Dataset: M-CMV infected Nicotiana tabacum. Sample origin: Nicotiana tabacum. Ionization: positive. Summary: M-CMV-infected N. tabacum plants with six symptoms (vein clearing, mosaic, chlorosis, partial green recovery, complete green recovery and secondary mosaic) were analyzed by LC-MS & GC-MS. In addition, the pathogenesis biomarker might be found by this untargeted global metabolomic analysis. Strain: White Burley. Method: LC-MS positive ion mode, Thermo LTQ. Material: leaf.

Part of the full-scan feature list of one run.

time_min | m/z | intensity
4.84 | 500.3 | 1.7e4
4.85 | 240.2 | 5.6e4
4.85 | 509.2 | 3.4e4
4.85 | 456.2 | 3.1e4
4.85 | 916.6 | 2.2e4
4.85 | 508.4 | 2.1e4
4.85 | 967.6 | 1.8e4
4.85 | 928.5 | 1.5e4
4.85 | 765.3 | 1.5e4
4.85 | 473.3 | 1.4e4
4.86 | 235.1 | 2.8e4
4.86 | 942.8 | 1.9e4
4.86 | 958.3 | 1.8e4
4.86 | 904.4 | 1.7e4
4.86 | 506.6 | 1.7e4
4.86 | 960.0 | 1.4e4
4.86 | 962.3 | 2.6e4
4.86 | 669.1 | 2.3e4
4.86 | 985.7 | 2.2e4
4.86 | 695.5 | 2.2e4
4.86 | 810.4 | 1.9e4
4.86 | 588.2 | 1.8e4
4.86 | 586.3 | 1.6e4
4.86 | 961.6 | 1.5e4
4.87 | 464.3 | 3.1e4
4.87 | 469.4 | 2.5e4
4.87 | 173.1 | 1.9e4
4.87 | 956.7 | 1.8e4
4.87 | 465.2 | 1.7e4
4.87 | 845.7 | 1.5e4
4.88 | 450.2 | 5.6e4
4.88 | 363.4 | 4.1e4
4.88 | 445.3 | 3.9e4
4.88 | 358.0 | 3.5e4
4.88 | 455.5 | 3.2e4
4.88 | 540.6 | 1.7e4
4.88 | 250.3 | 4.0e4
4.88 | 859.9 | 2.4e4
4.88 | 877.4 | 2.2e4
4.88 | 501.6 | 1.7e4
4.89 | 160.3 | 2.9e4
4.89 | 184.2 | 2.2e4
4.89 | 834.3 | 2.0e4
4.89 | 991.1 | 2.0e4
4.89 | 119.0 | 1.9e4
4.89 | 428.4 | 1.5e4
4.90 | 441.3 | 1.9e4
4.90 | 329.4 | 1.5e4
4.90 | 581.6 | 2.7e4
4.90 | 731.6 | 2.4e4
4.90 | 727.2 | 1.6e4
4.90 | 889.6 | 1.5e4
4.90 | 648.3 | 1.4e4
4.91 | 726.2 | 2.1e4
4.91 | 800.4 | 1.6e4
4.91 | 805.7 | 1.5e4
4.91 | 331.4 | 1.5e4
4.91 | 317.2 | 1.4e4
4.92 | 791.5 | 6.4e4
4.92 | 91.0 | 5.4e4
4.92 | 377.4 | 5.2e4
4.92 | 286.5 | 4.8e4
4.92 | 542.1 | 4.2e4
4.92 | 413.5 | 2.7e4
4.92 | 236.1 | 2.4e4
4.92 | 569.4 | 1.9e4
4.92 | 129.1 | 1.9e4
4.92 | 336.3 | 1.4e4
4.92 | 439.3 | 1.4e4
4.93 | 223.1 | 6.6e4
4.93 | 322.2 | 5.9e4
4.93 | 339.4 | 5.2e4
4.93 | 408.4 | 1.9e4
4.93 | 619.5 | 1.7e4
4.93 | 332.5 | 1.6e4
4.93 | 522.4 | 1.5e4
4.93 | 529.6 | 7.0e4
4.93 | 124.0 | 3.1e4
4.93 | 642.7 | 2.5e4
4.93 | 224.1 | 1.9e4
4.93 | 834.7 | 1.7e4
4.93 | 623.5 | 1.7e4
4.93 | 844.7 | 1.5e4
4.93 | 578.5 | 1.4e4
4.94 | 197.1 | 6.6e4
4.94 | 506.9 | 4.4e4
4.94 | 524.3 | 4.2e4
4.94 | 687.3 | 2.3e4
4.94 | 764.5 | 2.3e4
4.94 | 730.6 | 2.1e4
4.94 | 884.4 | 2.0e4
4.94 | 729.8 | 1.9e4
4.94 | 386.3 | 1.7e4
4.94 | 423.4 | 1.6e4
4.94 | 902.1 | 1.5e4
4.94 | 505.9 | 1.4e4
4.95 | 313.3 | 4.9e4
4.95 | 418.2 | 3.0e4
4.95 | 552.7 | 1.9e4
4.95 | 682.3 | 1.7e4
4.95 | 421.3 | 1.6e4
4.95 | 676.6 | 1.4e4
4.95 | 872.8 | 1.4e4
4.95 | 213.1 | 7.3e4
4.95 | 739.5 | 5.1e4
4.95 | 779.0 | 4.8e4
4.95 | 859.7 | 4.2e4
4.95 | 684.1 | 4.1e4
4.95 | 386.8 | 4.0e4
4.95 | 375.3 | 4.0e4
4.95 | 295.3 | 3.9e4
4.95 | 854.4 | 3.9e4
4.95 | 227.1 | 3.8e4
4.95 | 722.8 | 3.4e4
4.95 | 370.2 | 2.9e4
4.95 | 602.2 | 2.8e4
4.95 | 773.8 | 2.8e4
4.95 | 851.5 | 2.5e4
4.95 | 593.3 | 2.3e4
4.95 | 743.6 | 2.2e4
4.95 | 840.6 | 2.0e4
4.95 | 443.3 | 1.8e4
4.95 | 538.1 | 1.7e4
4.95 | 853.7 | 1.7e4
4.95 | 647.5 | 1.6e4
4.95 | 721.8 | 1.6e4
4.95 | 417.4 | 1.6e4
4.95 | 689.5 | 1.5e4
4.95 | 746.6 | 1.4e4
4.96 | 686.4 | 4.7e4
4.96 | 691.5 | 3.6e4
4.96 | 733.8 | 3.3e4
4.96 | 763.9 | 3.3e4
4.96 | 555.7 | 2.6e4
4.96 | 536.5 | 1.8e4
4.96 | 794.5 | 1.6e4
4.96 | 541.4 | 1.5e4
4.96 | 537.3 | 1.4e4
4.96 | 589.5 | 1.4e4
4.97 | 713.4 | 3.2e4
4.97 | 277.3 | 3.0e4
4.97 | 368.2 | 2.8e4
4.97 | 616.4 | 1.7e4
4.97 | 82.3 | 1.7e4
4.97 | 547.4 | 4.3e4
4.97 | 401.3 | 3.0e4
4.97 | 194.2 | 2.6e4
4.97 | 542.2 | 2.5e4
4.97 | 247.2 | 1.8e4
4.97 | 543.4 | 1.8e4
4.97 | 881.5 | 1.5e4
4.97 | 835.8 | 1.5e4
4.97 | 975.5 | 1.4e4
4.98 | 158.2 | 6.1e4
4.98 | 525.4 | 2.6e4
4.98 | 855.4 | 2.4e4
4.98 | 879.9 | 2.1e4
4.98 | 583.5 | 2.0e4
4.98 | 308.3 | 2.0e4
4.98 | 189.1 | 1.8e4
4.98 | 520.2 | 1.6e4
4.98 | 501.2 | 1.5e4
4.98 | 584.6 | 1.4e4
4.99 | 919.9 | 4.1e4
4.99 | 309.3 | 3.7e4
4.99 | 521.3 | 1.7e4
4.99 | 575.2 | 1.4e4
4.99 | 507.4 | 7.4e4
4.99 | 300.3 | 3.6e4
4.99 | 501.6 | 3.0e4
4.99 | 342.3 | 2.9e4
4.99 | 179.2 | 2.1e4
4.99 | 880.3 | 2.0e4
4.99 | 242.2 | 2.0e4
4.99 | 237.2 | 1.8e4
5.00 | 312.2 | 5.1e4
5.00 | 235.1 | 4.6e4
5.00 | 887.8 | 3.6e4
5.00 | 617.4 | 3.6e4
5.00 | 612.3 | 2.5e4
5.00 | 656.6 | 2.0e4
5.00 | 999.2 | 1.6e4
5.00 | 500.0 | 1.6e4
5.00 | 268.2 | 1.6e4
5.01 | 221.2 | 1.7e4
5.01 | 693.7 | 1.4e4
5.02 | 340.1 | 5.0e4
5.02 | 266.2 | 4.5e4
5.02 | 291.2 | 4.2e4
5.02 | 202.1 | 3.7e4
5.02 | 299.4 | 2.4e4
5.02 | 653.3 | 1.6e4
5.02 | 996.0 | 1.4e4
5.02 | 271.3 | 5.3e4
5.02 | 322.3 | 3.6e4
5.02 | 815.7 | 3.4e4
5.02 | 881.0 | 2.6e4
5.02 | 188.1 | 2.2e4
5.02 | 265.4 | 1.4e4
5.03 | 244.1 | 4.5e4
